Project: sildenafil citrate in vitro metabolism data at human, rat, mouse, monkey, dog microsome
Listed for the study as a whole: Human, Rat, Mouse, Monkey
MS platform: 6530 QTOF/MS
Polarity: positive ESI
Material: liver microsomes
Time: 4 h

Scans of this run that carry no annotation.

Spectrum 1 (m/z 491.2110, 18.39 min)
100.098, 22 | 241.105, 21 | 282.116, 17 | 283.119, 65 | 284.108, 18 |
311.150, 70 | 312.157, 100 | 313.164, 49 | 365.096, 15 | 404.140, 58

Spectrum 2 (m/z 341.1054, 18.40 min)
104.959, 77 | 127.042, 45 | 136.042, 50 | 151.077, 100 | 166.971, 40 |
202.913, 71 | 218.982, 47 | 220.920, 55 | 247.085, 61 | 266.119, 48

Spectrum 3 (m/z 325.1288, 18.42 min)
112.971, 42 | 128.941, 29 | 140.950, 48 | 143.993, 19 | 155.896, 32 |
176.892, 36 | 186.890, 36 | 196.959, 21 | 202.905, 100 | 224.146, 23

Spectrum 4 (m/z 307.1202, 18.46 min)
101.063, 10 | 118.046, 16 | 133.065, 29 | 146.036, 38 | 161.059, 84 |
174.028, 31 | 189.057, 35 | 202.024, 20 | 217.050, 100 | 218.053, 15

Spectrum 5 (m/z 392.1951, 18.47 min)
100.050, 72 | 108.046, 54 | 123.048, 78 | 131.036, 77 | 136.067, 93 |
156.952, 70 | 174.978, 53 | 211.932, 51 | 220.083, 48 | 226.951, 100

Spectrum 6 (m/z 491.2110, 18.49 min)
100.094, 15 | 283.122, 55 | 284.126, 13 | 297.136, 15 | 311.155, 41 |
312.160, 100 | 313.162, 17 | 325.167, 9 | 404.140, 45 | 405.140, 9

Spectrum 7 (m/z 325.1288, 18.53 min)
119.082, 36 | 132.965, 19 | 140.908, 19 | 159.080, 26 | 160.897, 31 |
186.907, 28 | 202.908, 100 | 220.912, 15 | 227.872, 20 | 264.887, 16

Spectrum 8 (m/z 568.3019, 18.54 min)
100.046, 55 | 140.034, 100 | 254.968, 27 | 357.134, 28 | 375.007, 16 |
405.151, 37 | 408.228, 54 | 416.770, 47 | 423.159, 34 | 491.214, 33

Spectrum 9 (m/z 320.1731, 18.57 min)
100.048, 100 | 108.981, 14 | 129.882, 16 | 138.916, 15 | 184.892, 23 |
197.952, 32 | 198.937, 20 | 202.907, 44 | 220.908, 28 | 283.122, 25

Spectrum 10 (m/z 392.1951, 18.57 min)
100.048, 100 | 101.053, 43 | 129.980, 35 | 137.057, 37 | 149.098, 46 |
207.845, 22 | 224.875, 21 | 226.885, 41 | 242.884, 35 | 274.850, 27

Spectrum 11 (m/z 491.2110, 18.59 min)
100.095, 19 | 283.121, 40 | 284.126, 24 | 311.153, 43 | 312.160, 100 |
313.163, 28 | 326.176, 10 | 377.130, 27 | 404.140, 56 | 405.143, 18

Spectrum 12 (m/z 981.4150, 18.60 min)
404.146, 8 | 491.212, 100 | 492.216, 26 | 493.209, 13 | 722.269, 3

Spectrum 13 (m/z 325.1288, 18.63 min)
127.872, 42 | 132.972, 28 | 137.060, 30 | 139.917, 59 | 154.877, 27 |
164.985, 25 | 172.857, 27 | 176.881, 54 | 180.921, 32 | 202.906, 100

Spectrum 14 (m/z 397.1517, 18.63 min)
131.081, 51 | 136.925, 100 | 152.905, 78 | 176.987, 45 | 222.841, 30 |
232.863, 61 | 244.934, 35 | 276.878, 49 | 320.868, 67 | 325.113, 43

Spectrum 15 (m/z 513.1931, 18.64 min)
100.047, 14 | 145.049, 36 | 215.131, 23 | 293.179, 13 | 319.119, 24 |
334.141, 100 | 335.143, 36 | 362.814, 13 | 383.096, 17 | 439.136, 20

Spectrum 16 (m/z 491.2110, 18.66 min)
100.095, 17 | 283.120, 46 | 284.124, 13 | 297.139, 14 | 311.154, 52 |
312.159, 100 | 313.163, 21 | 326.172, 12 | 377.130, 19 | 404.142, 69

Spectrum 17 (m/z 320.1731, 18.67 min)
100.050, 100 | 100.993, 58 | 111.040, 45 | 124.999, 54 | 125.060, 34 |
132.919, 46 | 177.065, 35 | 198.930, 52 | 202.858, 39 | 229.004, 35

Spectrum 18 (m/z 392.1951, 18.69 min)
100.045, 100 | 136.025, 32 | 136.061, 88 | 152.902, 28 | 199.013, 36 |
202.047, 26 | 210.893, 30 | 244.875, 31 | 280.886, 43 | 364.192, 36

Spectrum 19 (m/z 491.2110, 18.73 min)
100.096, 26 | 283.122, 62 | 284.128, 27 | 311.153, 55 | 312.158, 100 |
313.161, 29 | 331.088, 12 | 377.130, 23 | 404.143, 79 | 405.143, 17

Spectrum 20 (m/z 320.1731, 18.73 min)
100.042, 84 | 132.921, 76 | 143.920, 64 | 159.024, 75 | 176.913, 62 |
178.902, 50 | 184.907, 79 | 202.907, 72 | 218.922, 100 | 220.926, 59

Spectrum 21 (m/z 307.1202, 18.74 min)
133.062, 27 | 146.038, 12 | 161.061, 47 | 174.034, 13 | 184.898, 11 |
189.056, 19 | 202.026, 42 | 203.030, 13 | 217.049, 100 | 218.052, 24

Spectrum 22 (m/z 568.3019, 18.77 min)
100.049, 100 | 101.059, 65 | 127.047, 47 | 139.048, 81 | 159.001, 44 |
209.044, 79 | 255.148, 50 | 351.186, 44 | 366.919, 54 | 406.791, 52

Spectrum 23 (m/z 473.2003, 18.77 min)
111.043, 100 | 120.080, 80 | 123.041, 45 | 183.064, 61 | 270.821, 90 |
283.127, 84 | 284.128, 61 | 285.145, 48 | 302.031, 51 | 348.853, 53

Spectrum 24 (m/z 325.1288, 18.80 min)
123.080, 38 | 162.926, 30 | 186.917, 19 | 192.868, 24 | 202.908, 100 |
203.919, 38 | 205.915, 21 | 209.880, 64 | 220.920, 25 | 281.145, 16

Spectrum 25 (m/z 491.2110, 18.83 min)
100.091, 19 | 144.070, 12 | 283.121, 71 | 284.126, 37 | 311.152, 49 |
312.160, 100 | 313.158, 16 | 377.128, 18 | 404.145, 47 | 405.140, 12

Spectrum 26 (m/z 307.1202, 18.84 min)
103.057, 35 | 118.039, 31 | 133.067, 41 | 146.039, 29 | 147.038, 25 |
161.060, 54 | 202.028, 40 | 202.912, 26 | 217.049, 100 | 218.055, 30

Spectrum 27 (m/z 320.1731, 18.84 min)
100.047, 78 | 108.050, 48 | 114.054, 32 | 121.958, 43 | 140.960, 63 |
144.915, 60 | 156.955, 47 | 184.900, 61 | 202.912, 100 | 205.042, 29

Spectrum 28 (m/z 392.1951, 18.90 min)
100.048, 58 | 107.049, 33 | 154.048, 100 | 184.900, 24 | 190.068, 39 |
200.873, 25 | 226.949, 27 | 260.836, 35 | 276.910, 29 | 284.918, 36

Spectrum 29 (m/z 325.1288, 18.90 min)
105.017, 23 | 111.883, 17 | 134.963, 47 | 145.979, 16 | 148.911, 17 |
155.887, 20 | 159.901, 22 | 171.861, 19 | 202.907, 100 | 220.912, 19

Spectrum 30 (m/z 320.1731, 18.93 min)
100.048, 100 | 106.008, 26 | 116.919, 37 | 125.068, 44 | 128.869, 45 |
140.965, 27 | 159.959, 35 | 196.967, 55 | 202.908, 56 | 209.861, 32

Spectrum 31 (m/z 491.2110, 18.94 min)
220.954, 9 | 283.120, 100 | 284.132, 11 | 284.926, 9 | 293.135, 9 |
299.112, 28 | 300.118, 10 | 311.155, 25 | 312.159, 37 | 364.088, 10

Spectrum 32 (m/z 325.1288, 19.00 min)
101.015, 38 | 108.045, 37 | 125.072, 22 | 149.059, 39 | 165.056, 52 |
188.979, 29 | 194.099, 38 | 202.906, 100 | 220.918, 72 | 244.879, 38

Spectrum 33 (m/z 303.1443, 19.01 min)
109.962, 35 | 110.959, 25 | 115.051, 19 | 133.065, 24 | 146.039, 26 |
151.041, 20 | 161.062, 44 | 174.030, 25 | 202.027, 23 | 217.050, 100

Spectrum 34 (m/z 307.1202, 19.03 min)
105.066, 12 | 118.042, 26 | 133.066, 15 | 133.998, 11 | 134.067, 9 |
161.058, 24 | 189.056, 35 | 202.028, 57 | 217.053, 100 | 229.055, 10

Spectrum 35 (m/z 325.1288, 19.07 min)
105.010, 59 | 105.071, 55 | 118.917, 47 | 145.098, 50 | 156.955, 83 |
179.947, 34 | 184.901, 45 | 202.913, 42 | 220.916, 100 | 262.854, 41

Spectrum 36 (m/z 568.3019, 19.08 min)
100.053, 59 | 100.130, 43 | 129.101, 35 | 150.043, 57 | 185.123, 49 |
198.940, 43 | 298.091, 100 | 312.081, 60 | 341.848, 50 | 432.823, 39

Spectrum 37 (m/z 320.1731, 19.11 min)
100.048, 100 | 101.059, 62 | 111.043, 37 | 139.966, 42 | 140.916, 52 |
149.024, 45 | 150.899, 41 | 177.048, 52 | 200.924, 42 | 257.072, 33

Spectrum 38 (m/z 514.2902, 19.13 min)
117.056, 100 | 136.077, 69 | 199.118, 31 | 240.920, 25 | 264.109, 27 |
268.970, 36 | 284.035, 68 | 306.910, 22 | 348.972, 36 | 387.812, 50

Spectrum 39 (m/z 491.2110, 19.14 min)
136.079, 47 | 166.099, 43 | 186.896, 65 | 231.904, 56 | 254.073, 78 |
283.119, 100 | 284.121, 65 | 285.116, 44 | 313.162, 47 | 334.842, 42

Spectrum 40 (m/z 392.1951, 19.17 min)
100.050, 50 | 154.907, 44 | 190.978, 38 | 201.890, 35 | 216.973, 54 |
220.919, 100 | 233.035, 42 | 242.848, 38 | 264.176, 42 | 324.891, 78

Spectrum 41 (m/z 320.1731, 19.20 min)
100.047, 100 | 111.976, 88 | 120.951, 44 | 125.064, 45 | 177.055, 40 |
184.892, 44 | 193.913, 31 | 198.924, 25 | 201.923, 43 | 228.037, 26

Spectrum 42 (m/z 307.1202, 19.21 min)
105.070, 15 | 118.043, 20 | 133.068, 15 | 134.000, 11 | 146.038, 31 |
161.059, 59 | 189.051, 19 | 202.024, 55 | 217.051, 100 | 218.054, 29

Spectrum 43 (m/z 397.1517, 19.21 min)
136.057, 63 | 175.068, 100 | 205.986, 35 | 220.911, 32 | 232.881, 76 |
244.877, 46 | 245.980, 76 | 253.097, 48 | 279.863, 44 | 280.869, 38

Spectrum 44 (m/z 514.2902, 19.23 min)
100.049, 100 | 121.061, 60 | 123.042, 30 | 133.084, 47 | 193.051, 64 |
237.147, 54 | 244.868, 40 | 282.864, 45 | 303.081, 47 | 311.195, 69

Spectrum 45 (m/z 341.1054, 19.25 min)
105.070, 56 | 140.921, 58 | 143.929, 48 | 160.967, 40 | 163.903, 65 |
184.898, 71 | 192.945, 44 | 202.912, 100 | 220.922, 58 | 237.980, 42

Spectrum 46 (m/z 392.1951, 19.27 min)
100.047, 100 | 136.056, 10 | 156.884, 10 | 156.907, 10 | 160.905, 12 |
171.954, 9 | 231.932, 7 | 242.890, 11 | 289.105, 12 | 290.084, 21

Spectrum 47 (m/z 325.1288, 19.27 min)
114.952, 51 | 145.058, 42 | 160.894, 34 | 169.872, 49 | 175.117, 91 |
184.900, 84 | 202.912, 100 | 203.891, 36 | 214.863, 67 | 220.921, 57

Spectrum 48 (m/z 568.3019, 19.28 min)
100.046, 100 | 134.085, 41 | 171.068, 36 | 199.048, 68 | 274.886, 29 |
337.223, 21 | 363.194, 24 | 368.184, 27 | 451.829, 42 | 483.340, 41

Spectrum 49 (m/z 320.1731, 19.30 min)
100.049, 100 | 124.936, 55 | 128.943, 50 | 132.912, 58 | 140.911, 57 |
142.953, 87 | 149.058, 88 | 175.883, 44 | 182.920, 58 | 202.915, 74

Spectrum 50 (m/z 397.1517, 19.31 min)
161.001, 25 | 162.009, 100 | 181.076, 36 | 200.882, 30 | 204.904, 33 |
237.110, 24 | 253.096, 23 | 264.899, 77 | 274.936, 42 | 389.141, 46

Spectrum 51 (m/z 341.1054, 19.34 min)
139.969, 34 | 151.997, 100 | 154.075, 54 | 178.887, 60 | 188.928, 44 |
202.905, 89 | 218.936, 27 | 220.910, 49 | 224.885, 29 | 226.083, 27

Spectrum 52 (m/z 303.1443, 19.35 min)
126.994, 28 | 133.062, 33 | 160.986, 32 | 161.058, 62 | 188.905, 26 |
189.060, 30 | 202.026, 61 | 217.050, 100 | 219.017, 28 | 242.058, 34

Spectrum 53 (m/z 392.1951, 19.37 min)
100.048, 79 | 119.090, 41 | 128.869, 100 | 136.058, 68 | 164.993, 51 |
166.988, 39 | 204.887, 44 | 214.860, 44 | 260.889, 57 | 288.849, 49

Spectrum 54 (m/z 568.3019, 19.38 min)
100.042, 31 | 125.053, 59 | 255.118, 97 | 296.054, 50 | 315.893, 61 |
370.317, 100 | 376.858, 48 | 388.998, 33 | 426.146, 39 | 431.858, 77

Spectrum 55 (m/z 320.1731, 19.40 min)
100.050, 100 | 117.007, 40 | 125.971, 34 | 137.013, 40 | 140.957, 47 |
141.918, 60 | 151.043, 49 | 200.901, 46 | 202.902, 57 | 220.923, 42

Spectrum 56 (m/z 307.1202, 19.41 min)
133.065, 25 | 146.037, 40 | 147.041, 12 | 161.059, 88 | 174.035, 21 |
189.062, 25 | 202.029, 58 | 202.907, 13 | 203.032, 14 | 217.049, 100

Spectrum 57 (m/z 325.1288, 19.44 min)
110.881, 45 | 127.872, 66 | 140.963, 93 | 148.977, 87 | 151.905, 88 |
170.843, 51 | 178.907, 51 | 185.908, 50 | 191.895, 100 | 196.924, 84

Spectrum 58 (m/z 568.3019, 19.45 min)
100.047, 100 | 106.089, 36 | 322.785, 28 | 369.200, 24 | 376.974, 40 |
414.228, 24 | 459.823, 54 | 462.908, 25 | 497.243, 51 | 513.194, 23

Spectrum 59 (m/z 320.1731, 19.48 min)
100.050, 75 | 129.951, 33 | 133.059, 42 | 144.922, 34 | 152.906, 27 |
177.053, 56 | 187.072, 38 | 197.855, 26 | 202.909, 100 | 259.020, 38

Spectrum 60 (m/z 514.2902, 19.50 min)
100.044, 100 | 100.075, 43 | 101.025, 19 | 117.056, 63 | 139.078, 43 |
162.904, 24 | 198.992, 29 | 237.106, 29 | 312.141, 26 | 316.939, 17

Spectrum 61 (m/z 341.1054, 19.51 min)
140.079, 66 | 143.920, 60 | 144.992, 75 | 168.840, 43 | 170.005, 44 |
181.945, 56 | 185.962, 26 | 202.914, 97 | 242.130, 45 | 264.873, 100

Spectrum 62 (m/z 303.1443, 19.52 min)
107.044, 63 | 111.960, 59 | 140.972, 100 | 144.916, 45 | 150.955, 45 |
154.087, 34 | 161.057, 56 | 188.083, 33 | 198.982, 40 | 202.025, 64

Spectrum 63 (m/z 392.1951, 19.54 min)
100.048, 100 | 173.049, 13 | 192.925, 12 | 200.946, 22 | 232.866, 15 |
257.849, 14 | 258.898, 20 | 267.205, 13 | 269.927, 22 | 322.894, 25

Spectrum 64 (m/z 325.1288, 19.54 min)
100.969, 69 | 115.005, 87 | 115.046, 63 | 132.926, 64 | 150.952, 62 |
178.907, 65 | 184.898, 81 | 190.926, 60 | 202.904, 100 | 203.886, 52

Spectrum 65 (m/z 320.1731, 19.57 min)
100.046, 100 | 101.055, 29 | 106.926, 44 | 107.081, 40 | 125.060, 23 |
158.954, 31 | 186.056, 27 | 188.919, 40 | 224.996, 22 | 244.886, 24

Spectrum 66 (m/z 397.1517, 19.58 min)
125.024, 69 | 140.953, 71 | 156.965, 50 | 190.942, 45 | 195.922, 85 |
198.107, 77 | 205.927, 100 | 210.929, 50 | 260.889, 33 | 262.876, 45

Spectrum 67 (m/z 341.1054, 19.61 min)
101.047, 42 | 120.910, 37 | 121.956, 34 | 140.955, 100 | 193.007, 44 |
202.913, 69 | 208.092, 52 | 222.906, 77 | 228.908, 42 | 262.875, 45

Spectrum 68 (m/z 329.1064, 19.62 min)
111.078, 82 | 121.882, 71 | 124.934, 100 | 150.007, 64 | 151.014, 77 |
155.031, 56 | 155.890, 69 | 172.855, 74 | 198.885, 56 | 202.910, 61

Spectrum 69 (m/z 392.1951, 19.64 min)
100.048, 100 | 172.933, 23 | 204.093, 23 | 212.906, 22 | 232.869, 21 |
242.875, 24 | 255.005, 27 | 264.927, 18 | 268.892, 22 | 282.888, 22

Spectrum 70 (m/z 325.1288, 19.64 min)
171.864, 47 | 180.923, 65 | 184.900, 69 | 188.916, 49 | 189.049, 53 |
195.874, 56 | 202.911, 73 | 220.878, 58 | 220.912, 52 | 262.882, 100

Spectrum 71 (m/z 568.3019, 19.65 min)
100.051, 39 | 117.056, 100 | 141.062, 40 | 171.065, 63 | 231.090, 44 |
239.972, 38 | 245.128, 37 | 255.105, 80 | 267.097, 45 | 368.790, 40

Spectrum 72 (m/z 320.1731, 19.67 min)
100.049, 100 | 111.006, 19 | 124.034, 25 | 125.075, 18 | 140.952, 17 |
144.933, 19 | 160.961, 19 | 169.101, 17 | 202.912, 39 | 268.797, 23

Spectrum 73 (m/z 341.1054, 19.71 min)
105.956, 32 | 114.979, 35 | 131.001, 27 | 139.911, 25 | 146.934, 26 |
202.910, 100 | 204.956, 32 | 220.923, 38 | 244.128, 39 | 300.824, 25

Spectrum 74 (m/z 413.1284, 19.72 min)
106.071, 100 | 115.075, 87 | 136.060, 91 | 220.910, 60 | 260.896, 18 |
275.827, 40 | 282.909, 23 | 287.034, 17 | 298.930, 47 | 348.661, 19

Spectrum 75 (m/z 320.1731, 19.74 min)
100.047, 100 | 104.994, 21 | 116.969, 25 | 121.883, 16 | 128.049, 22 |
160.902, 13 | 184.893, 13 | 202.904, 14 | 218.023, 31 | 243.892, 13

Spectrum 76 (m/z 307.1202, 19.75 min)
101.039, 19 | 103.058, 15 | 118.042, 31 | 133.068, 17 | 146.036, 40 |
161.059, 73 | 189.058, 22 | 202.025, 27 | 202.910, 25 | 217.052, 100

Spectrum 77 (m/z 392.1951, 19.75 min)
100.044, 100 | 140.963, 27 | 173.030, 29 | 204.059, 39 | 207.062, 99 |
215.836, 57 | 222.878, 49 | 288.320, 46 | 302.856, 33 | 374.728, 34

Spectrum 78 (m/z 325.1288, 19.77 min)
109.067, 43 | 112.966, 20 | 125.878, 24 | 162.031, 21 | 163.077, 29 |
200.924, 18 | 202.910, 100 | 204.888, 24 | 220.914, 32 | 244.878, 25

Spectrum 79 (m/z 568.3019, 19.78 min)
100.054, 86 | 121.062, 25 | 125.061, 72 | 156.078, 100 | 253.954, 41 |
288.159, 34 | 293.058, 50 | 315.176, 69 | 380.182, 34 | 550.395, 30

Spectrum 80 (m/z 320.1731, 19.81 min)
100.050, 52 | 101.052, 52 | 120.949, 32 | 133.061, 74 | 136.061, 32 |
150.950, 39 | 177.877, 58 | 178.063, 64 | 184.906, 40 | 202.910, 100

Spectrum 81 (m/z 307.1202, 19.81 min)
105.068, 15 | 118.041, 26 | 146.038, 22 | 161.063, 14 | 174.033, 36 |
189.050, 15 | 202.027, 39 | 203.033, 14 | 217.051, 100 | 229.051, 15

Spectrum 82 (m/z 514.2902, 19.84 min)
112.989, 66 | 136.063, 91 | 179.171, 25 | 207.101, 34 | 301.878, 100 |
322.962, 25 | 342.840, 31 | 380.838, 39 | 396.837, 28 | 481.218, 39

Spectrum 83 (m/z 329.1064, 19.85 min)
129.012, 46 | 135.078, 57 | 140.916, 66 | 154.967, 100 | 155.892, 49 |
159.910, 66 | 174.860, 64 | 182.953, 68 | 196.898, 55 | 223.796, 78

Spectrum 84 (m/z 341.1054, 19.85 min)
104.065, 32 | 138.971, 43 | 172.953, 48 | 176.987, 85 | 184.902, 38 |
192.978, 33 | 202.912, 71 | 202.945, 75 | 218.927, 40 | 220.918, 100

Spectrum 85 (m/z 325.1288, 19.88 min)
106.993, 100 | 135.947, 61 | 142.959, 53 | 151.036, 62 | 169.928, 55 |
182.914, 75 | 188.931, 50 | 191.029, 66 | 202.909, 73 | 220.918, 95

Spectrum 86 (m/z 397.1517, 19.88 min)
110.074, 28 | 123.077, 100 | 136.059, 36 | 151.890, 41 | 158.072, 32 |
192.845, 30 | 239.938, 30 | 276.906, 32 | 278.912, 27 | 300.792, 47

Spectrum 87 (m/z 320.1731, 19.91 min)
100.049, 27 | 101.054, 41 | 122.097, 23 | 140.958, 28 | 153.035, 19 |
186.919, 26 | 197.857, 20 | 202.909, 100 | 245.046, 20 | 257.891, 18

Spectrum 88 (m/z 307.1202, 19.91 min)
105.073, 22 | 119.011, 16 | 133.066, 46 | 146.038, 38 | 161.061, 90 |
174.035, 25 | 189.058, 33 | 202.029, 41 | 217.050, 100 | 218.050, 47

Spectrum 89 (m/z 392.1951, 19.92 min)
100.048, 100 | 105.043, 15 | 129.064, 25 | 202.908, 30 | 224.902, 22 |
232.872, 15 | 242.886, 21 | 248.069, 30 | 258.892, 21 | 262.864, 20

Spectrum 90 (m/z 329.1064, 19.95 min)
101.018, 74 | 122.098, 91 | 134.968, 61 | 141.910, 98 | 144.917, 62 |
169.025, 60 | 172.938, 100 | 198.925, 69 | 242.885, 78 | 248.923, 72

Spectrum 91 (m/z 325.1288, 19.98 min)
109.041, 37 | 122.939, 45 | 148.010, 63 | 152.905, 31 | 171.867, 47 |
172.860, 48 | 191.890, 37 | 202.911, 100 | 285.784, 55 | 287.799, 27

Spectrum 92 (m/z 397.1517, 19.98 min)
105.064, 56 | 140.913, 47 | 166.031, 78 | 169.911, 32 | 172.004, 56 |
197.013, 35 | 200.937, 100 | 218.954, 30 | 236.924, 57 | 276.931, 35

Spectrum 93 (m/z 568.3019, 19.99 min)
100.047, 100 | 143.078, 57 | 216.032, 7 | 237.093, 12 | 263.194, 35 |
286.070, 15 | 299.061, 16 | 386.886, 39 | 430.789, 15 | 483.693, 9

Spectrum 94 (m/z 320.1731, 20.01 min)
100.047, 22 | 101.043, 19 | 143.024, 26 | 152.901, 73 | 154.955, 42 |
168.939, 33 | 181.066, 38 | 184.909, 52 | 189.053, 46 | 202.914, 100

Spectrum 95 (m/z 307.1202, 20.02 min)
103.054, 11 | 118.044, 39 | 127.052, 11 | 133.063, 13 | 146.036, 23 |
161.060, 43 | 174.032, 24 | 202.028, 56 | 217.051, 100 | 218.052, 33

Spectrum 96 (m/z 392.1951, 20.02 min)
100.048, 100 | 108.041, 59 | 109.079, 25 | 124.073, 25 | 162.062, 25 |
166.100, 28 | 214.866, 25 | 231.881, 35 | 255.130, 35 | 283.124, 26

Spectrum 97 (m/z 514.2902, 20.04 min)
100.049, 100 | 117.058, 27 | 140.065, 50 | 171.818, 20 | 235.920, 50 |
308.845, 23 | 310.926, 47 | 342.032, 53 | 496.264, 17 | 510.157, 26

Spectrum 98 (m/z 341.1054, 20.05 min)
108.962, 74 | 141.010, 96 | 159.121, 62 | 162.898, 64 | 186.922, 74 |
194.910, 72 | 202.916, 100 | 204.915, 68 | 208.942, 51 | 220.912, 56

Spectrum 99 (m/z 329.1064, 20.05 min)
121.984, 63 | 130.978, 77 | 142.984, 66 | 151.074, 100 | 155.890, 50 |
157.871, 46 | 180.926, 53 | 204.909, 58 | 221.873, 62 | 224.873, 75

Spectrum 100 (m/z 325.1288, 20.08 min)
127.879, 23 | 128.944, 26 | 138.066, 28 | 152.992, 35 | 161.106, 31 |
168.962, 43 | 191.139, 24 | 202.915, 100 | 220.909, 23 | 296.298, 28

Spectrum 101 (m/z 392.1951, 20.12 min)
100.047, 70 | 108.045, 85 | 136.060, 100 | 220.918, 59 | 225.070, 87 |
244.894, 57 | 254.091, 59 | 256.102, 70 | 299.120, 82 | 332.879, 59

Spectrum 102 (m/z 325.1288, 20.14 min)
117.051, 83 | 127.872, 62 | 130.996, 52 | 154.091, 85 | 154.966, 52 |
178.942, 51 | 184.913, 77 | 195.895, 51 | 222.893, 100 | 244.902, 67

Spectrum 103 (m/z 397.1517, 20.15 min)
155.997, 53 | 164.874, 87 | 167.089, 53 | 186.095, 54 | 205.887, 40 |
226.903, 32 | 232.087, 54 | 235.081, 37 | 258.896, 38 | 266.758, 100

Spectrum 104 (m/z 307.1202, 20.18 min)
105.069, 15 | 118.043, 15 | 133.066, 37 | 146.037, 22 | 161.060, 71 |
174.030, 18 | 189.055, 30 | 202.027, 40 | 217.050, 100 | 218.057, 14

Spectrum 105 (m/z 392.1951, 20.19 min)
100.048, 67 | 108.044, 68 | 136.053, 53 | 158.069, 29 | 228.086, 30 |
232.872, 38 | 255.127, 78 | 256.101, 54 | 299.118, 100 | 300.110, 43

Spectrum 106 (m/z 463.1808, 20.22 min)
113.060, 14 | 122.074, 17 | 201.081, 13 | 241.127, 15 | 254.078, 20 |
257.142, 13 | 283.119, 100 | 284.127, 17 | 287.102, 15 | 358.128, 14

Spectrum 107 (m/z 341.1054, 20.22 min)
113.114, 14 | 128.949, 20 | 136.061, 21 | 142.888, 17 | 157.072, 15 |
162.901, 14 | 170.866, 14 | 202.907, 100 | 220.911, 14 | 236.992, 16

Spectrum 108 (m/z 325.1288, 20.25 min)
101.058, 37 | 126.878, 41 | 134.967, 28 | 139.911, 42 | 162.957, 18 |
171.858, 66 | 172.941, 22 | 202.913, 52 | 204.868, 24 | 220.922, 100

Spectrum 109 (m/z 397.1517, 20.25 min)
123.091, 35 | 149.017, 35 | 168.944, 31 | 184.911, 26 | 219.893, 53 |
220.919, 32 | 232.881, 30 | 233.085, 27 | 262.957, 43 | 326.016, 100

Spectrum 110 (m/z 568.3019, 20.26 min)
100.050, 100 | 213.132, 36 | 297.806, 18 | 316.797, 17 | 327.167, 21 |
338.916, 30 | 355.846, 35 | 362.197, 18 | 397.255, 32 | 493.833, 19

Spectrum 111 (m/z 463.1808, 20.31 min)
243.198, 11 | 254.076, 15 | 255.132, 13 | 256.097, 10 | 283.121, 100 |
284.124, 28 | 311.152, 18 | 312.152, 16 | 327.132, 13 | 365.096, 11

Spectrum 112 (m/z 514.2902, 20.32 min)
100.049, 21 | 124.086, 16 | 162.077, 25 | 176.993, 15 | 183.105, 36 |
199.107, 29 | 271.823, 27 | 352.860, 31 | 504.526, 100 | 504.797, 19

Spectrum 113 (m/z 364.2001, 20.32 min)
101.012, 66 | 136.057, 100 | 161.063, 52 | 187.912, 40 | 200.919, 49 |
202.900, 65 | 212.863, 41 | 215.858, 92 | 217.053, 95 | 270.908, 61

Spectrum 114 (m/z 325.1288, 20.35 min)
158.941, 69 | 161.050, 100 | 162.918, 40 | 171.861, 36 | 172.932, 36 |
184.898, 45 | 202.909, 86 | 208.935, 44 | 220.922, 72 | 222.923, 40

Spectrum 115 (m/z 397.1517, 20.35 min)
117.077, 38 | 136.072, 70 | 156.062, 36 | 202.901, 100 | 204.920, 73 |
216.940, 46 | 248.910, 56 | 251.085, 41 | 256.900, 64 | 262.884, 65

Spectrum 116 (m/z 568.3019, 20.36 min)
110.071, 43 | 117.051, 53 | 123.076, 42 | 171.068, 100 | 196.095, 40 |
251.771, 37 | 374.289, 39 | 400.391, 50 | 414.772, 30 | 555.116, 53

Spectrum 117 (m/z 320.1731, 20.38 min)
100.049, 94 | 102.946, 41 | 109.071, 34 | 122.977, 47 | 138.931, 61 |
142.951, 50 | 144.930, 34 | 176.051, 35 | 178.907, 30 | 184.908, 100

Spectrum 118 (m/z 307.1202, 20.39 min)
118.042, 48 | 133.065, 36 | 146.036, 33 | 161.064, 61 | 174.030, 26 |
189.054, 47 | 199.034, 20 | 202.029, 58 | 217.052, 100 | 218.054, 32
